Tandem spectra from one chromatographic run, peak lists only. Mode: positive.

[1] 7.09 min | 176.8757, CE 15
strong (33-100%): 132.0457, 117.0701

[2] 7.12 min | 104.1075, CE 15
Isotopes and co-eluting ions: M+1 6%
strong (33-100%): 104.1071 | weak (0-8%): 102.5679

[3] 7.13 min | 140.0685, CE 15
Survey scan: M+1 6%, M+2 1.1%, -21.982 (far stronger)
strong (33-100%): 110.4149, 118.6575, 101.1807

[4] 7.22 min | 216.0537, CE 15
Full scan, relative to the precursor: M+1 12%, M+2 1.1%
strong (33-100%): 216.0542, 118.0631, 201.0481, 143.0717 | medium (8-33%): 104.1064, 131.9443, 174.0621, 142.0493

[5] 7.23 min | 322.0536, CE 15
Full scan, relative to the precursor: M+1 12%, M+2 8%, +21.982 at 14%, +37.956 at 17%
strong (33-100%): 167.0701, 282.0458, 267.2086, 229.9067, 300.8553, 108.0118, 232.0933, 250.9687, 116.8930, 120.0824, 165.0964, 307.7348

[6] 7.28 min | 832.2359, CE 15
strong (33-100%): 355.0663, 281.0533, 221.0829, 341.0192, 356.0703 | medium (8-33%): 282.0491, 415.0391, 429.0836, 283.0476, 267.0002, 268.9978, 319.0510, 156.0444, 326.9634

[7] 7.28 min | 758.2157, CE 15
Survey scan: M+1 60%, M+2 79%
strong (33-100%): 281.0510, 341.0157, 282.0505, 184.0738, 221.0853, 207.0322, 503.1091 | medium (8-33%): 416.0365, 342.0185, 326.9610, 415.0381, 356.0651, 355.0735, 147.0685

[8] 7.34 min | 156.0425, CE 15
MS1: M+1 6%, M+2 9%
strong (33-100%): 131.0711

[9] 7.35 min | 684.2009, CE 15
strong (33-100%): 341.0169, 355.0687 | medium (8-33%): 429.0856, 281.0506, 207.0323, 343.0186, 221.0836, 342.0202, 430.0887, 225.0413, 266.9984, 400.9789, 684.2039, 282.0530

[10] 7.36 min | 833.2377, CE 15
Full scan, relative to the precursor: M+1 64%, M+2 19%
strong (33-100%): 355.0688, 221.0838, 356.0677, 281.0534 | medium (8-33%): 207.0296, 341.0185, 357.0643, 833.2368, 266.9982, 147.0680, 327.9648, 283.0532, 281.0450, 222.0832

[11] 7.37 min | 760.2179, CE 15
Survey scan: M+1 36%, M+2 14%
strong (33-100%): 283.0502, 282.0525, 341.0199, 281.0490, 505.1027, 221.0861, 147.0657, 429.0829 | medium (8-33%): 207.0334, 281.0554, 342.0211, 355.0716, 417.0345, 184.0749

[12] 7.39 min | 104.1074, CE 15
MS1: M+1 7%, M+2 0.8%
strong (33-100%): 104.1078 | weak (0-8%): 101.9921

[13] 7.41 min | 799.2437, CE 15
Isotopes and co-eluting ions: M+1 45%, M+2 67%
strong (33-100%): 589.5989, 340.0745, 753.2759, 221.0852, 673.1887, 380.9130, 383.3353, 661.4870, 219.8088, 373.8246, 511.3615, 273.1411, 429.9211, 520.0046

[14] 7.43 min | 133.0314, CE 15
strong (33-100%): 110.0330, 119.7994

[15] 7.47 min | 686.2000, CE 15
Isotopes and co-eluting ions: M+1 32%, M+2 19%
strong (33-100%): 343.0167, 341.0212, 207.0352, 355.0692, 266.9975, 342.0146, 344.0193 | medium (8-33%): 341.0125, 147.0700, 207.0269, 150.0653, 357.0681, 282.0507, 356.0665

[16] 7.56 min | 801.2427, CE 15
strong (33-100%): 334.2766, 263.0150, 439.5292, 630.6155, 766.2825, 760.8466, 511.4039, 201.9349, 527.5649, 313.2133, 644.1271, 750.6840, 495.9249, 533.3802

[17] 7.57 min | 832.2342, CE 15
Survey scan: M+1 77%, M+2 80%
strong (33-100%): 355.0682, 281.0517, 221.0849 | medium (8-33%): 356.0716, 207.0335, 357.0661, 832.2414, 429.0878, 282.0540, 266.9947, 147.0650, 341.0167, 811.7377, 267.0006

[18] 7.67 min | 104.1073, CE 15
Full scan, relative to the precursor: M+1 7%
strong (33-100%): 104.1078 | weak (0-8%): 104.3027

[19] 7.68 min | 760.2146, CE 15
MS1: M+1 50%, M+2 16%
strong (33-100%): 281.0510, 282.0514, 342.0184, 283.0472 | medium (8-33%): 341.0172, 147.0666, 355.0708, 281.0423, 343.0165, 208.0333, 225.0445, 221.0863, 299.0565, 283.0559

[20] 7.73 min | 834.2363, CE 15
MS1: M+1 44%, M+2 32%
strong (33-100%): 355.0714, 281.0494, 357.0707, 221.0846, 282.0543, 267.0004, 356.0691, 222.0840, 147.0654 | medium (8-33%): 341.0187, 834.2286, 342.0259, 343.0116, 430.0895

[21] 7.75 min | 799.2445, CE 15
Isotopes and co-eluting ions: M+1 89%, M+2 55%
strong (33-100%): 201.9333, 189.1224, 392.2460, 636.9067, 536.2881, 184.0809, 339.2871, 364.9035, 153.0869, 499.2399, 756.9501, 474.7308 | medium (8-33%): 194.2489, 348.9294

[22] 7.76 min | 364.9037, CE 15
strong (33-100%): 131.0598, 181.0946, 203.0893, 238.2577, 216.9383, 326.9669, 170.0957, 304.9954, 264.7487, 134.9052, 201.9375, 348.2890, 305.2333, 324.3254

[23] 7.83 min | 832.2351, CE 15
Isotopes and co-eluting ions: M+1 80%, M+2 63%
strong (33-100%): 355.0696, 221.0839, 281.0502, 147.0658 | medium (8-33%): 341.0192, 207.0341, 356.0725, 222.0846, 356.0660, 267.0017, 415.0347, 266.9947, 283.0481, 332.9579

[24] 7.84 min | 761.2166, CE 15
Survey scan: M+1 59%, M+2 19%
strong (33-100%): 281.0493, 283.0464, 343.0153, 221.0820, 282.0510 | medium (8-33%): 284.0537, 223.0843, 147.0651, 328.9627, 342.0158, 222.0830, 209.0250, 432.0845, 761.2245

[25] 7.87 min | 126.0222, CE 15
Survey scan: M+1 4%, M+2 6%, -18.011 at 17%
strong (33-100%): 123.4035

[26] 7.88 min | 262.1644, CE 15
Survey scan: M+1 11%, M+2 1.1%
strong (33-100%): 122.0716, 144.0482 | medium (8-33%): 144.1016, 262.1659, 162.1169, 143.0194, 204.1197, 145.0495 | weak (0-8%): 126.0395, 162.1130, 147.9918, 120.8314, 164.1455, 144.1066

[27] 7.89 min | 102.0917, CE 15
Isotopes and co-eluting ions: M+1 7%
strong (33-100%): 102.0914

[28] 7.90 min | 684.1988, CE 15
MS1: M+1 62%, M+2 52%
strong (33-100%): 341.0199, 207.0328, 355.0673, 342.0171, 147.0668, 281.0488, 341.0114 | medium (8-33%): 429.0928, 343.0156, 429.0829, 221.0850, 223.0852, 324.9865, 684.2031

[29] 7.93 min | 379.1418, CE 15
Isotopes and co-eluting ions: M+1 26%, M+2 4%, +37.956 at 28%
strong (33-100%): 276.0793, 127.0327 | medium (8-33%): 335.1526, 152.0702, 109.0513, 258.0707, 108.0449, 277.0804, 278.0811, 134.0582, 126.0224, 292.0782 | weak (0-8%): 336.1513, 110.0592

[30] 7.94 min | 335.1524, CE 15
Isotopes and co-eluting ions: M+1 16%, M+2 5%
strong (33-100%): 127.0333, 276.0777, 335.1484 | medium (8-33%): 277.0806, 164.1735, 242.2822, 108.0453, 302.2148, 154.0866, 111.0653, 167.9583, 193.1186, 258.0710, 272.7206

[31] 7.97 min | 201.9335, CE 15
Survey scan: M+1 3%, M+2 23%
strong (33-100%): 144.1016, 163.9692 | medium (8-33%): 143.0721, 177.1335, 132.0359, 139.0516, 100.0065, 171.0592, 135.0526, 131.0519, 136.0755, 134.0981, 145.0486, 159.1347

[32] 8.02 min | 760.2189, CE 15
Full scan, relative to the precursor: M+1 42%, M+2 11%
strong (33-100%): 281.0504, 341.0144, 283.0467 | medium (8-33%): 222.0851, 342.0219, 430.0864, 221.0841, 282.0497, 147.0645, 148.0718, 355.0718, 207.0337, 265.0204, 201.9333

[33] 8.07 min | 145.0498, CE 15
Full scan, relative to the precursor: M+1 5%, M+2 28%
strong (33-100%): 113.0271, 113.0310, 105.0428, 112.0204 | medium (8-33%): 119.0482, 103.0548, 102.0538, 104.0518, 112.0249

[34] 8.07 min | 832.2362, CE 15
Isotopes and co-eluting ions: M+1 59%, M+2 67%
strong (33-100%): 355.0681, 281.0510, 356.0699, 221.0848, 267.0012 | medium (8-33%): 341.0221, 355.0759, 832.2426, 185.9596, 207.0325, 415.0322, 342.0156, 282.0504, 358.0656

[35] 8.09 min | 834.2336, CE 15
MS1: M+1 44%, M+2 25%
strong (33-100%): 355.0663, 281.0518, 356.0692, 221.0845, 282.0534 | medium (8-33%): 357.0721, 267.9981, 834.2296, 283.0505, 357.0639, 267.0012, 530.4722, 222.0835, 185.9589

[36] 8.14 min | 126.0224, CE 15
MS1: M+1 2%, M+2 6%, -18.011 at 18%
strong (33-100%): 126.0242, 100.0372, 105.8465, 123.1560, 104.9936, 108.0131, 119.9321, 120.1219 | medium (8-33%): 107.0964

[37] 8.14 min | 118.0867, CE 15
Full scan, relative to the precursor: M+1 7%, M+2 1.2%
strong (33-100%): 118.0865, 102.0922

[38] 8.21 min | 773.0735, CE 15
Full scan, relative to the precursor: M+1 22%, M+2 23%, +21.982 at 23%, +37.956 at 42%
strong (33-100%): 148.0037, 398.0310, 273.0185 | medium (8-33%): 523.0441 | weak (0-8%): 149.9978, 172.8577, 525.0372, 111.9861, 647.0854, 400.0409, 274.0190, 400.0315, 462.5016, 399.0328

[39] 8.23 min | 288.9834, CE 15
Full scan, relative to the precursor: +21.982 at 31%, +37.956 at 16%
strong (33-100%): 163.9703, 248.9866 | medium (8-33%): 164.9727, 203.0052, 216.1016, 133.0109, 205.0159, 154.0780, 160.1056, 234.1916, 122.0863, 251.9752, 133.0789, 122.0597

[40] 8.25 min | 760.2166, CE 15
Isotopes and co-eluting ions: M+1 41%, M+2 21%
strong (33-100%): 281.0515, 282.0532, 283.0477 | medium (8-33%): 147.0654, 341.0181, 342.0203, 221.0824, 355.0724, 416.0391, 504.1008, 760.2206, 326.9646, 343.0161, 267.0018

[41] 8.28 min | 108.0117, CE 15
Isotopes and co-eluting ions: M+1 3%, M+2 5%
strong (33-100%): 108.0681

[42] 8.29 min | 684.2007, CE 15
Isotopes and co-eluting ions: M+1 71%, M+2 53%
strong (33-100%): 341.0169, 221.0850, 429.0890, 266.9991, 355.0683 | medium (8-33%): 281.0497, 207.0320, 342.0165, 430.0818, 684.2078, 147.0670, 356.0718, 343.0116, 310.9677

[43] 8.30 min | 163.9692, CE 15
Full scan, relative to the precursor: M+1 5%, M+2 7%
strong (33-100%): 159.8717, 150.0388, 120.1009, 124.0259, 119.0840, 130.0670, 119.0910, 125.0211 | medium (8-33%): 121.0838, 119.0518

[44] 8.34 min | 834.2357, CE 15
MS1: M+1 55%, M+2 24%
strong (33-100%): 355.0682, 281.0497, 221.0838, 357.0675, 281.0547, 342.0197, 356.0667 | medium (8-33%): 267.9984, 147.0672, 356.0763, 282.0482, 266.9960, 341.0201, 207.0326

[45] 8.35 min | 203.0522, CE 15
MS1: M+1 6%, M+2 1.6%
strong (33-100%): 203.0515, 108.9276, 172.0616, 163.0955, 191.0909, 176.0695, 147.0831, 161.0733 | medium (8-33%): 158.0586, 133.0916, 120.0806, 176.0632, 185.8674, 131.0602

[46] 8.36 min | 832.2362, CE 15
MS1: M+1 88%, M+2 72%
strong (33-100%): 355.0682, 281.0509, 221.0838 | medium (8-33%): 341.0176, 356.0712, 266.9988, 147.0651, 400.9828, 357.0621, 282.0515, 326.9630, 832.2465 | weak (0-8%): 832.2268, 222.0829

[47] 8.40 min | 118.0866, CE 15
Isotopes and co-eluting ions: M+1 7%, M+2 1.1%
strong (33-100%): 118.0862

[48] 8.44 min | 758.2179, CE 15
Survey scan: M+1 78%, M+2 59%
strong (33-100%): 281.0505, 341.0162 | medium (8-33%): 282.0524, 147.0661, 221.0839, 207.0333, 326.9640, 355.0721, 429.0866, 415.0353, 342.0186, 266.9987 | weak (0-8%): 504.1082, 416.0364

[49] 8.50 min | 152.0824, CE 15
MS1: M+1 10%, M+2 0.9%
strong (33-100%): 123.0641, 114.0921, 136.0142, 111.0565, 125.0394, 142.1653

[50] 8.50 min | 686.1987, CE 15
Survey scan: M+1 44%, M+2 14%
strong (33-100%): 341.0178, 343.0129, 342.0165, 207.0324, 357.0666, 282.0507, 356.0719, 221.0843, 431.0829, 429.0890 | medium (8-33%): 324.9849, 430.0899, 212.1702, 267.0007

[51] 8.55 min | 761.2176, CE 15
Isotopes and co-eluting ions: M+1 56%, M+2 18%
strong (33-100%): 283.0495, 100.0765, 281.0453, 281.0510, 147.0662, 221.0840, 341.0194, 223.0834, 343.0166, 328.9621, 415.0364, 282.0533, 282.0465 | medium (8-33%): 416.0335

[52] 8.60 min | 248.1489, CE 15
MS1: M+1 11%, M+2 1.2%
strong (33-100%): 144.1025, 248.1463 | medium (8-33%): 161.1142, 207.0325, 103.0405, 174.0948, 230.9303, 129.0789, 168.0340, 132.0797, 167.0195, 172.0853, 120.9972, 188.2424

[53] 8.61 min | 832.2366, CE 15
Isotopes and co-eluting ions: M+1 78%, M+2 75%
strong (33-100%): 355.0686, 281.0506, 221.0837 | medium (8-33%): 266.9995, 356.0701, 341.0159, 357.0647, 221.0888, 415.0345, 326.9648, 222.0844, 282.0501, 207.0296, 147.0657

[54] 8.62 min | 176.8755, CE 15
strong (33-100%): 151.1216, 122.0972, 117.0535, 176.8743, 164.1192, 134.0919

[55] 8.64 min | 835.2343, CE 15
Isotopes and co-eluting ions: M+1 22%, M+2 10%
strong (33-100%): 355.0701, 281.0524, 357.0636, 282.0506, 341.0153, 283.0468, 267.0001, 356.0631, 835.2304 | medium (8-33%): 176.8734, 358.0648, 207.0317, 356.0809, 355.0601

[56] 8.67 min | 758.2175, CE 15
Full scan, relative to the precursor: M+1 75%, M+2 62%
strong (33-100%): 281.0505, 341.0161, 221.0839 | medium (8-33%): 282.0497, 147.0655, 207.0323, 758.2172, 355.0685, 342.0152, 356.0737, 266.9974, 415.0347, 429.0907, 283.0551

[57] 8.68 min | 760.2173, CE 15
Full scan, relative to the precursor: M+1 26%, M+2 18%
strong (33-100%): 281.0516, 282.0501, 341.0155 | medium (8-33%): 283.0450, 760.2144, 342.0154, 147.0659, 283.0537, 207.0338, 221.0828, 429.0892, 503.1078, 326.9612, 343.0162

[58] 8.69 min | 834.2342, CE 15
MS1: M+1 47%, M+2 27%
strong (33-100%): 355.0684, 281.0504, 357.0657, 356.0686, 221.0835 | medium (8-33%): 266.9984, 341.0135, 222.0834, 834.2320, 282.0524, 176.8766, 283.0506, 267.9997, 268.9947

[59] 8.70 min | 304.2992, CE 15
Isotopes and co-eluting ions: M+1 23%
strong (33-100%): 304.2961, 212.2353 | medium (8-33%): 262.1784, 213.2355, 268.9756, 272.1650, 187.0609, 176.8789 | weak (0-8%): 189.0780, 235.1339, 192.9807, 240.9707, 167.0835, 161.0341

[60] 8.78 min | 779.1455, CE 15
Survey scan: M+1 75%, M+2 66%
strong (33-100%): 779.1446, 176.8762 | medium (8-33%): 178.8727 | weak (0-8%): 594.6119, 278.2064, 592.6214, 496.7326, 605.8254, 222.0308, 456.7047, 732.3082, 590.6042, 177.1342, 512.6560

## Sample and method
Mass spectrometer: Waters SYNAPT G2-S
